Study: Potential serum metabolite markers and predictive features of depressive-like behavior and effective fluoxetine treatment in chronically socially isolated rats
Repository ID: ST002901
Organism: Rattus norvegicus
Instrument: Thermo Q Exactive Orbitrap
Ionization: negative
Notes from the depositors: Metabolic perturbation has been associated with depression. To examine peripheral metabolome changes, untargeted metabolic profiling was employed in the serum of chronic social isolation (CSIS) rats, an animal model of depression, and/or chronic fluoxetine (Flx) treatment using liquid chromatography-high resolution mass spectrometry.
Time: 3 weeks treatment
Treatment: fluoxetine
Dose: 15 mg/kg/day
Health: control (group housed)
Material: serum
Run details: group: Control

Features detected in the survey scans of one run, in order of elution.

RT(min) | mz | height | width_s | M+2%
10.97 | 119.026 | 8.3e3 | 16 | -
11.02 | 697.311 | 4.5e5 | 10 | -
11.02 | 91.029 | 2.9e5 | 88 | -
11.02 | 143.036 | 2.4e5 | 26 | -
11.02 | 190.929 | 1.7e5 | 23 | -
11.02 | 132.869 | 1.7e5 | 32 | -
11.02 | 231.932 | 1.0e5 | 19 | -
11.02 | 155.875 | 9.5e4 | 13 | -
11.02 | 315.093 | 7.8e4 | 16 | -
11.02 | 131.047 | 5.0e4 | 19 | -
11.02 | 89.035 | 4.2e4 | 10 | -
11.02 | 174.957 | 2.6e4 | 19 | -
11.02 | 187.098 | 2.0e4 | 19 | -
11.02 | 166.016 | 1.7e4 | 16 | -
11.02 | 203.937 | 1.5e4 | 16 | -
11.02 | 183.006 | 1.4e4 | 16 | -
11.02 | 209.056 | 1.4e4 | 19 | -
11.02 | 118.928 | 1.1e4 | 16 | -
11.02 | 152.036 | 1.1e4 | 13 | -
11.08 | 86.000 | 1.9e5 | 19 | -
11.08 | 134.866 | 9.5e4 | 45 | -
11.08 | 89.002 | 8.0e4 | 84 | -
11.13 | 271.004 | 4.2e5 | 19 | -
11.13 | 100.935 | 3.1e5 | 55 | -
11.13 | 144.925 | 2.1e5 | 16 | -
11.13 | 115.922 | 1.5e5 | 19 | -
11.13 | 203.018 | 1.3e5 | 16 | -
11.19 | 316.963 | 3.2e5 | 36 | -
11.19 | 170.945 | 1.9e5 | 23 | -
11.19 | 80.544 | 1.8e5 | 20 | -
11.19 | 92.008 | 7.9e4 | 111 | -
11.19 | 512.878 | 6.8e4 | 45 | -
11.24 | 72.989 | 4.7e5 | 13 | -
11.24 | 112.994 | 4.4e5 | 42 | -
11.24 | 104.955 | 3.6e5 | 36 | -
11.24 | 217.120 | 2.7e5 | 10 | -
11.24 | 113.001 | 2.2e5 | 42 | -
11.24 | 442.894 | 2.2e5 | 49 | -
11.24 | 68.995 | 1.7e5 | 26 | -
11.24 | 248.943 | 1.6e5 | 42 | -
11.24 | 308.916 | 1.1e5 | 49 | -
11.24 | 240.929 | 8.1e4 | 49 | -
11.24 | 67.987 | 7.7e4 | 39 | -
11.30 | 726.878 | 5.8e5 | 39 | -
11.30 | 360.974 | 5.3e5 | 49 | -
11.30 | 835.900 | 5.2e5 | 13 | -
11.30 | 644.413 | 5.1e5 | 13 | -
11.30 | 292.987 | 4.8e5 | 49 | -
11.30 | 84.991 | 4.4e5 | 49 | -
11.30 | 262.976 | 3.5e5 | 45 | -
11.30 | 180.983 | 3.0e5 | 20 | -
11.30 | 306.919 | 2.9e5 | 52 | -
11.30 | 238.932 | 2.7e5 | 45 | -
11.30 | 712.898 | 2.7e5 | 16 | -
11.30 | 374.906 | 2.6e5 | 49 | -
11.30 | 780.887 | 2.6e5 | 10 | -
11.30 | 510.881 | 2.6e5 | 49 | -
11.30 | 746.892 | 2.5e5 | 13 | -
11.30 | 79.239 | 2.1e5 | 42 | -
11.30 | 578.869 | 2.0e5 | 49 | -
11.30 | 678.901 | 2.0e5 | 32 | -
11.30 | 646.857 | 1.9e5 | 45 | -
11.30 | 62.241 | 1.8e5 | 45 | -
11.30 | 130.089 | 1.7e5 | 42 | -
11.30 | 194.989 | 1.6e5 | 39 | -
11.30 | 96.236 | 1.5e5 | 45 | -
11.30 | 130.231 | 1.4e5 | 32 | -
11.30 | 848.870 | 1.2e5 | 19 | -
11.30 | 164.073 | 8.6e4 | 16 | -
11.30 | 84.321 | 6.9e4 | 26 | -
11.30 | 148.045 | 6.3e4 | 26 | -
11.35 | 225.000 | 5.2e5 | 52 | -
11.35 | 112.980 | 5.1e5 | 16 | -
11.35 | 127.003 | 3.7e5 | 45 | -
11.35 | 384.956 | 2.9e5 | 39 | -
11.35 | 248.950 | 2.9e5 | 39 | -
11.35 | 112.995 | 2.3e5 | 45 | -
11.35 | 316.973 | 2.2e5 | 39 | -
11.35 | 595.906 | 2.2e5 | 29 | -
11.35 | 65.434 | 2.0e5 | 16 | -
11.35 | 651.871 | 1.7e5 | 29 | -
11.35 | 726.377 | 1.7e5 | 32 | -
11.35 | 248.978 | 1.7e5 | 42 | -
11.35 | 112.998 | 1.7e5 | 42 | -
11.35 | 644.907 | 1.5e5 | 36 | -
11.35 | 154.997 | 1.5e5 | 49 | -
11.35 | 113.234 | 1.4e5 | 45 | -
11.35 | 69.212 | 1.1e5 | 13 | -
11.35 | 800.369 | 1.1e5 | 29 | -
11.35 | 248.940 | 9.2e4 | 36 | -
11.35 | 164.224 | 7.9e4 | 32 | -
11.35 | 580.867 | 5.7e4 | 42 | -
11.35 | 180.909 | 5.5e4 | 42 | -
11.35 | 142.997 | 5.2e4 | 26 | -
11.40 | 699.417 | 6.4e5 | 19 | -
11.40 | 670.901 | 6.4e5 | 42 | -
11.40 | 309.068 | 4.6e5 | 13 | -
11.40 | 112.955 | 3.6e5 | 45 | -
11.40 | 91.974 | 2.3e5 | 16 | -
11.40 | 794.365 | 2.0e5 | 36 | -
11.40 | 894.842 | 2.0e5 | 29 | -
11.40 | 112.975 | 1.8e5 | 42 | -
11.40 | 874.863 | 1.4e5 | 36 | -
11.40 | 160.023 | 8.1e4 | 55 | -
11.40 | 202.930 | 8.1e4 | 29 | -
11.40 | 248.855 | 6.7e4 | 42 | -
11.46 | 861.349 | 4.5e5 | 36 | -
11.46 | 91.975 | 1.5e5 | 39 | -
11.46 | 180.963 | 1.2e5 | 32 | -
11.51 | 554.904 | 6.3e5 | 36 | -
11.51 | 833.862 | 3.2e5 | 19 | -
11.51 | 496.949 | 2.7e5 | 49 | -
11.51 | 766.376 | 1.8e5 | 39 | -
11.51 | 732.383 | 1.5e5 | 36 | -
11.51 | 158.016 | 1.3e5 | 45 | -
11.51 | 698.389 | 1.2e5 | 42 | -
11.51 | 603.917 | 1.1e5 | 36 | -
11.56 | 731.881 | 6.1e5 | 36 | -
11.56 | 589.399 | 5.6e5 | 32 | -
11.56 | 629.900 | 5.5e5 | 32 | -
11.56 | 765.874 | 5.5e5 | 36 | -
11.56 | 663.893 | 5.4e5 | 36 | -
11.56 | 738.888 | 5.0e5 | 39 | -
11.56 | 697.887 | 5.0e5 | 32 | -
11.56 | 88.099 | 3.9e5 | 32 | -
11.56 | 799.868 | 3.9e5 | 32 | -
11.56 | 806.876 | 3.6e5 | 39 | -
11.56 | 113.020 | 2.9e5 | 32 | -
11.56 | 316.928 | 2.8e5 | 26 | -
11.56 | 867.855 | 2.7e5 | 29 | -
11.56 | 632.924 | 2.6e5 | 49 | -
11.56 | 76.767 | 2.3e5 | 29 | -
11.56 | 180.966 | 2.0e5 | 45 | -
11.56 | 84.322 | 1.8e5 | 16 | -
11.56 | 69.212 | 1.7e5 | 19 | -
11.56 | 588.946 | 1.7e5 | 36 | -
11.56 | 719.860 | 1.7e5 | 45 | -
11.56 | 753.853 | 1.3e5 | 36 | -
11.56 | 714.845 | 1.2e5 | 45 | -
11.56 | 630.402 | 9.9e4 | 36 | -
11.56 | 95.653 | 7.3e4 | 36 | -
11.56 | 65.547 | 7.1e4 | 29 | -
11.62 | 768.899 | 1.2e5 | 39 | -
11.62 | 555.406 | 1.1e5 | 29 | -
11.62 | 467.942 | 1.0e5 | 36 | -
11.62 | 814.875 | 9.9e4 | 16 | -
11.62 | 73.030 | 5.9e4 | 45 | -
11.67 | 428.961 | 3.2e5 | 49 | -
11.67 | 68.995 | 1.5e5 | 26 | -
11.67 | 444.891 | 9.4e4 | 45 | -
11.67 | 671.904 | 9.3e4 | 39 | -
11.67 | 617.877 | 9.1e4 | 42 | -
11.73 | 455.984 | 5.4e5 | 13 | -
11.73 | 74.025 | 4.4e5 | 13 | -
11.73 | 195.039 | 3.9e5 | 10 | -
11.73 | 582.425 | 2.7e5 | 10 | -
11.73 | 564.937 | 2.2e5 | 45 | -
11.73 | 700.912 | 1.5e5 | 45 | -
11.84 | 455.102 | 9.7e4 | 26 | -
11.84 | 208.055 | 7.4e4 | 55 | -
11.84 | 394.890 | 6.4e4 | 23 | -
11.84 | 163.026 | 5.3e4 | 115 | -
11.84 | 158.083 | 4.0e4 | 26 | -
11.89 | 103.041 | 5.9e5 | 26 | -
11.94 | 89.022 | 2.8e5 | 16 | -
11.94 | 325.063 | 2.6e5 | 13 | -
11.94 | 393.050 | 1.7e5 | 13 | -
11.94 | 99.010 | 9.1e4 | 172 | -
11.94 | 406.981 | 4.7e4 | 19 | -
11.94 | 128.047 | 3.1e4 | 13 | -
12.00 | 325.125 | 6.6e5 | 10 | -
12.00 | 214.047 | 3.7e5 | 10 | -
12.00 | 125.037 | 2.7e5 | 10 | -
12.00 | 109.042 | 2.6e5 | 10 | -
12.00 | 167.045 | 2.2e5 | 10 | -
12.00 | 176.057 | 2.0e5 | 10 | -
12.00 | 271.007 | 1.2e5 | 16 | -
12.00 | 338.994 | 8.2e4 | 16 | -
12.00 | 181.040 | 6.9e4 | 16 | -
12.00 | 98.026 | 6.9e4 | 23 | -
12.00 | 116.073 | 6.6e4 | 139 | -
12.00 | 148.045 | 5.1e4 | 26 | -
12.00 | 110.026 | 4.4e4 | 26 | -
12.05 | 230.040 | 2.8e5 | 13 | -
12.05 | 145.016 | 2.3e5 | 10 | -
12.05 | 96.010 | 7.3e4 | 251 | -
12.05 | 175.026 | 3.1e4 | 33 | -
12.10 | 387.114 | 3.5e5 | 13 | -
12.10 | 263.038 | 8.1e4 | 29 | -
12.10 | 89.047 | 7.2e4 | 29 | -
12.10 | 126.032 | 3.3e4 | 728 | -
12.10 | 123.063 | 2.7e4 | 39 | -
12.16 | 272.086 | 3.6e5 | 13 | -
12.16 | 267.021 | 3.5e5 | 10 | -
12.16 | 307.998 | 2.1e5 | 13 | -
12.16 | 299.097 | 1.7e5 | 13 | -
12.16 | 335.009 | 1.3e5 | 10 | -
12.16 | 261.022 | 1.1e5 | 26 | -
12.16 | 243.060 | 1.0e5 | 10 | -
12.16 | 108.014 | 1.7e4 | 33 | -
12.21 | 149.047 | 6.0e5 | 23 | -
12.21 | 240.010 | 5.8e5 | 13 | -
12.21 | 75.009 | 5.2e5 | 39 | -
12.21 | 133.015 | 4.4e5 | 13 | -
12.21 | 284.099 | 4.1e5 | 13 | -
12.21 | 326.058 | 3.8e5 | 13 | -
12.21 | 235.067 | 3.5e5 | 10 | -
12.21 | 147.031 | 3.4e5 | 13 | -
12.21 | 72.009 | 3.1e5 | 13 | -
12.21 | 176.031 | 2.5e5 | 13 | -
12.21 | 132.045 | 2.4e5 | 13 | -
12.21 | 105.034 | 2.0e5 | 10 | -
12.21 | 199.970 | 1.8e5 | 10 | -
12.21 | 256.092 | 1.7e5 | 13 | -
12.21 | 95.026 | 1.4e5 | 13 | -
12.21 | 161.995 | 1.4e5 | 16 | -
12.21 | 171.078 | 9.3e4 | 13 | -
12.21 | 311.109 | 7.5e4 | 13 | -
12.21 | 280.104 | 7.3e4 | 23 | -
12.21 | 111.021 | 7.0e4 | 16 | -
12.21 | 163.992 | 5.9e4 | 13 | -
12.21 | 166.045 | 5.8e4 | 16 | -
12.21 | 105.043 | 5.4e4 | 13 | -
12.21 | 138.021 | 4.9e4 | 29 | -
12.21 | 144.031 | 4.5e4 | 20 | -
12.21 | 197.056 | 3.4e4 | 13 | -
12.21 | 128.073 | 2.5e4 | 16 | -
12.21 | 159.031 | 1.8e4 | 46 | -
12.27 | 61.988 | 2.7e5 | 26 | -
12.27 | 171.042 | 2.5e5 | 13 | -
12.27 | 189.014 | 2.2e5 | 16 | -
12.27 | 86.000 | 2.0e5 | 33 | -
12.27 | 262.054 | 1.0e5 | 16 | -
12.27 | 161.058 | 9.7e4 | 13 | -
12.27 | 176.021 | 6.9e4 | 20 | -
12.27 | 203.961 | 5.6e4 | 13 | -
12.27 | 250.093 | 4.2e4 | 20 | -
12.27 | 104.045 | 3.9e4 | 473 | -
12.27 | 166.016 | 1.7e4 | 73 | -
12.27 | 181.073 | 1.6e4 | 63 | -
12.27 | 118.017 | 1.4e4 | 30 | -
12.27 | 132.068 | 1.1e4 | 30 | -
12.27 | 380.257 | 1.1e4 | 43 | -
12.32 | 235.926 | 3.9e5 | 16 | -
12.32 | 216.049 | 3.5e5 | 20 | -
12.32 | 247.094 | 2.8e5 | 10 | -
12.32 | 231.932 | 1.7e5 | 16 | -
12.32 | 200.018 | 1.5e5 | 10 | -
12.32 | 222.000 | 1.1e5 | 20 | -
12.32 | 88.041 | 1.1e5 | 20 | -
12.32 | 66.010 | 8.1e4 | 251 | -
12.32 | 205.029 | 7.3e4 | 10 | -
12.32 | 269.076 | 4.9e4 | 10 | -
12.32 | 227.011 | 4.0e4 | 13 | -
12.32 | 119.018 | 3.6e4 | 10 | -
12.32 | 136.039 | 3.6e4 | 20 | -
12.32 | 198.003 | 1.5e4 | 13 | -
12.32 | 160.063 | 1.4e4 | 59 | -
12.38 | 387.115 | 9.6e4 | 13 | -
12.38 | 219.099 | 6.0e4 | 13 | -
12.38 | 289.987 | 2.5e4 | 13 | -
12.38 | 148.981 | 1.6e4 | 20 | -
12.38 | 166.052 | 1.4e4 | 33 | -
12.38 | 160.023 | 1.3e4 | 20 | -
12.38 | 89.007 | 1.3e4 | 43 | -
12.38 | 363.141 | 1.1e4 | 13 | -
12.43 | 132.869 | 2.6e5 | 16 | -
12.43 | 129.977 | 1.1e5 | 23 | -
12.43 | 229.047 | 4.1e4 | 16 | -
12.43 | 139.005 | 1.6e4 | 150 | -
12.43 | 204.049 | 1.2e4 | 17 | -
12.49 | 162.078 | 2.4e5 | 13 | -
12.49 | 452.922 | 4.3e4 | 13 | -
12.49 | 230.065 | 3.1e4 | 17 | -
12.49 | 360.974 | 2.4e4 | 20 | -
12.49 | 428.961 | 1.9e4 | 13 | -
12.49 | 520.910 | 1.5e4 | 13 | -
12.49 | 306.919 | 1.4e4 | 17 | -
12.49 | 238.932 | 1.2e4 | 17 | -
12.49 | 175.006 | 1.0e4 | 17 | -
12.49 | 165.057 | 7.8e3 | 13 | -
12.54 | 227.104 | 2.8e5 | 23 | -
12.54 | 201.039 | 2.5e5 | 23 | -
12.54 | 86.000 | 2.4e5 | 20 | -
12.54 | 134.866 | 1.6e5 | 26 | -
12.54 | 128.961 | 1.2e5 | 119 | -
12.54 | 155.875 | 9.6e4 | 23 | -
12.54 | 308.099 | 5.5e4 | 40 | -
12.54 | 157.873 | 5.0e4 | 23 | -
12.54 | 146.984 | 4.7e4 | 20 | -
12.54 | 295.091 | 3.0e4 | 49 | -
12.54 | 113.001 | 2.9e4 | 80 | -
12.54 | 251.077 | 2.1e4 | 123 | -
12.54 | 119.948 | 2.0e4 | 20 | -
12.54 | 375.102 | 1.7e4 | 23 | -
12.54 | 178.881 | 1.7e4 | 30 | -
12.54 | 92.929 | 1.6e4 | 20 | -
12.54 | 261.059 | 1.6e4 | 13 | -
12.54 | 197.964 | 1.5e4 | 17 | -
12.54 | 324.093 | 1.3e4 | 86 | -
12.54 | 238.950 | 1.3e4 | 20 | -
12.54 | 138.861 | 1.1e4 | 20 | -
12.54 | 564.331 | 1.0e4 | 70 | -
12.54 | 139.053 | 8.2e3 | 20 | -
12.60 | 269.088 | 2.1e5 | 26 | -
12.60 | 307.115 | 1.3e5 | 39 | -
12.60 | 247.044 | 4.8e4 | 43 | -
12.60 | 172.959 | 4.2e4 | 110 | -
12.60 | 281.108 | 3.5e4 | 20 | -
12.60 | 858.459 | 2.8e4 | 17 | -
12.60 | 218.964 | 2.3e4 | 33 | -
12.60 | 154.948 | 2.0e4 | 90 | -
12.60 | 122.001 | 1.7e4 | 86 | -
12.60 | 217.030 | 1.7e4 | 13 | -
12.65 | 128.037 | 4.7e5 | 16 | -
12.65 | 225.050 | 4.3e5 | 13 | -
12.65 | 141.068 | 1.4e5 | 13 | -
12.65 | 89.048 | 7.2e4 | 59 | -
12.65 | 400.112 | 6.6e4 | 17 | -
12.65 | 300.193 | 3.2e4 | 43 | -
12.65 | 158.047 | 2.2e4 | 16 | -
12.65 | 315.093 | 1.2e4 | 33 | -
12.65 | 124.016 | 1.1e4 | 70 | -
12.65 | 118.006 | 9.4e3 | 63 | -
12.65 | 163.041 | 9.3e3 | 60 | -
12.65 | 156.006 | 9.1e3 | 116 | -
12.71 | 103.041 | 6.4e5 | 261 | -
12.71 | 131.078 | 2.0e5 | 13 | -
12.71 | 175.073 | 1.1e5 | 16 | -
12.71 | 131.077 | 6.5e4 | 13 | -
12.71 | 171.948 | 6.0e4 | 40 | -
12.71 | 129.021 | 4.9e4 | 23 | -
12.71 | 99.927 | 3.4e4 | 39 | -
12.71 | 361.023 | 3.1e4 | 13 | -
12.71 | 191.057 | 2.0e4 | 43 | -
12.71 | 112.042 | 1.8e4 | 66 | -
12.71 | 207.015 | 1.2e4 | 26 | -
12.71 | 125.037 | 1.2e4 | 43 | -
12.71 | 588.331 | 8.7e3 | 43 | -
12.76 | 149.047 | 5.4e5 | 16 | -
12.76 | 175.087 | 4.0e5 | 13 | -
12.76 | 132.081 | 3.3e5 | 13 | -
12.76 | 157.063 | 2.8e5 | 13 | -
12.76 | 91.029 | 2.6e5 | 36 | -
12.76 | 210.066 | 2.1e5 | 13 | -
12.76 | 237.084 | 2.0e5 | 13 | -
12.76 | 220.094 | 1.7e5 | 13 | -
12.76 | 310.063 | 1.3e5 | 20 | -
12.76 | 243.968 | 1.2e5 | 46 | -
12.76 | 114.057 | 1.1e5 | 13 | -
12.76 | 632.205 | 1.1e5 | 20 | -
12.76 | 439.153 | 1.1e5 | 13 | -
12.76 | 232.047 | 1.1e5 | 13 | -
12.76 | 264.120 | 7.8e4 | 13 | -
12.76 | 221.013 | 6.6e4 | 33 | -
12.76 | 259.066 | 6.5e4 | 16 | -
12.76 | 286.102 | 6.1e4 | 16 | -
12.76 | 115.005 | 5.1e4 | 16 | -
12.76 | 144.068 | 3.6e4 | 133 | -
12.76 | 187.043 | 3.5e4 | 16 | -
12.76 | 507.140 | 2.9e4 | 13 | -
12.76 | 590.193 | 2.8e4 | 13 | -
12.76 | 88.005 | 2.7e4 | 123 | -
12.76 | 134.019 | 2.7e4 | 16 | -
12.76 | 99.046 | 2.5e4 | 23 | -
12.76 | 234.044 | 2.3e4 | 13 | -
12.76 | 178.045 | 2.1e4 | 33 | -
12.76 | 89.043 | 2.0e4 | 20 | -
12.76 | 161.023 | 2.0e4 | 63 | -
12.76 | 112.005 | 1.4e4 | 222 | -
12.76 | 163.062 | 1.3e4 | 26 | -
12.76 | 201.958 | 1.2e4 | 33 | -
12.76 | 146.026 | 1.2e4 | 107 | -
12.76 | 146.037 | 1.0e4 | 76 | -
12.82 | 286.060 | 2.3e5 | 26 | -
12.82 | 284.125 | 4.7e4 | 13 | -
12.82 | 116.037 | 4.2e4 | 173 | -
12.82 | 378.051 | 3.3e4 | 23 | -
12.82 | 152.003 | 3.3e4 | 13 | -
12.82 | 135.972 | 3.2e4 | 106 | -
12.82 | 540.330 | 2.2e4 | 73 | -
12.82 | 229.953 | 1.6e4 | 33 | -
12.82 | 293.099 | 1.6e4 | 23 | -
12.82 | 162.021 | 1.0e4 | 219 | -
12.82 | 83.014 | 9.5e3 | 36 | -
12.87 | 246.110 | 1.1e5 | 10 | -
12.87 | 89.034 | 5.5e4 | 30 | -
12.87 | 250.093 | 4.4e4 | 23 | -
12.87 | 307.065 | 3.6e4 | 73 | -
12.87 | 354.047 | 1.2e4 | 17 | -
12.87 | 136.016 | 8.5e3 | 27 | -
12.93 | 269.088 | 2.1e5 | 47 | -
12.93 | 181.030 | 1.5e5 | 13 | -
12.93 | 832.876 | 6.9e4 | 23 | -
12.93 | 89.003 | 6.0e4 | 23 | -
12.93 | 529.755 | 2.4e4 | 30 | -
12.93 | 293.049 | 2.3e4 | 106 | -
12.93 | 142.983 | 1.2e4 | 57 | -
12.93 | 172.099 | 1.0e4 | 53 | -
12.98 | 268.086 | 4.3e5 | 13 | -
